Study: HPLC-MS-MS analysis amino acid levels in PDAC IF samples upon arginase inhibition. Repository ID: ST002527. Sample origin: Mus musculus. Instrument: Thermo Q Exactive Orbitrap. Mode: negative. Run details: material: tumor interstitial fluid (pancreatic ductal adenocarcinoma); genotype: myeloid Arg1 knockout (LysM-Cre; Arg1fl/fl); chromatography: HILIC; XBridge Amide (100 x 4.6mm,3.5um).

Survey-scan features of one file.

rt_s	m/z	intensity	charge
821	141.012	4.0e4	-
822	98.972	2.5e5	-
822	130.051	1.5e5	-
822	125.900	4.3e4	-
822	294.942	2.1e4	-
824	114.056	6.4e5	-
824	137.105	6.1e5	-
824	176.843	1.1e5	-
824	142.999	6.0e4	-
824	268.779	5.1e4	-
824	270.779	4.7e4	-
824	135.031	3.8e4	-
824	272.776	2.3e4	-
824	121.013	2.2e4	-
825	88.850	4.9e4	-
825	89.201	4.8e4	-
825	141.011	4.7e4	-
827	92.035	1.4e5	-
827	146.966	8.4e4	-
827	294.029	1.9e4	-
828	65.014	8.0e5	-
828	87.009	5.6e5	-
828	74.025	5.3e5	-
828	141.012	3.7e4	-
828	114.936	3.7e4	-
830	114.056	5.9e5	-
830	135.031	3.3e4	-
830	313.931	3.3e4	-
831	126.905	2.2e5	-
831	328.959	8.4e4	1
831	295.026	6.6e4	-
831	251.981	4.5e4	-
833	278.001	1.3e5	-
833	355.978	2.4e4	-
835	293.029	1.5e5	-
835	320.048	4.8e4	-
835	88.635	3.1e4	-
835	156.984	2.6e4	-
835	287.912	2.1e4	-
835	80.917	1.9e4	-
836	101.024	5.8e5	-
836	89.002	1.1e5	-
838	121.030	6.9e5	-
838	105.046	7.3e4	-
839	92.035	1.4e5	-
839	89.047	1.2e5	-
839	125.900	4.0e4	-
839	135.031	3.1e4	-
839	141.062	2.0e4	-
842	75.009	3.8e5	-
842	140.986	2.7e4	-
845	121.030	7.8e5	-
847	125.900	4.8e4	-
848	89.034	6.8e4	-
848	156.986	2.2e4	-
852	74.025	4.3e5	-
852	98.967	4.3e5	-
852	89.054	5.1e4	-
852	141.023	4.2e4	-
852	141.024	1.9e4	-
853	92.035	1.5e5	-
853	89.047	1.2e5	-
853	89.001	1.0e5	-
853	89.015	6.4e4	-
855	87.020	2.0e4	-
856	65.014	6.7e5	-
856	89.417	3.1e4	-
856	88.634	3.1e4	-
859	92.035	1.6e5	-
861	87.009	7.5e5	-
861	88.850	6.0e4	-
861	142.999	4.2e4	-
861	135.031	3.7e4	-
864	89.047	1.2e5	-
864	89.034	7.7e4	-
864	61.020	3.6e4	-
865	75.009	4.3e5	-
865	89.028	2.4e5	-
865	89.015	8.1e4	-
865	122.025	6.6e4	-
867	87.009	7.5e5	-
868	74.025	3.9e5	-
868	105.046	9.1e4	-
868	121.014	2.0e4	-
870	89.028	2.5e5	-
870	89.015	6.1e4	-
870	135.031	3.8e4	-
873	119.017	5.7e5	-
875	124.040	4.4e5	-
875	61.020	3.2e4	-
875	61.990	2.3e4	-
876	135.031	3.4e4	-
879	87.009	8.2e5	-
881	74.025	3.7e5	-
881	89.200	5.9e4	-
882	98.967	5.0e5	-
882	141.012	4.6e4	-
882	156.986	2.7e4	-
884	88.936	6.5e4	-
885	89.034	8.8e4	-
887	92.035	1.9e5	-
887	294.942	2.2e4	-
890	89.002	1.4e5	-
890	135.031	3.8e4	-
891	98.967	6.0e5	-
891	325.185	3.5e4	-
894	88.995	4.8e4	-
896	105.046	1.0e5	-
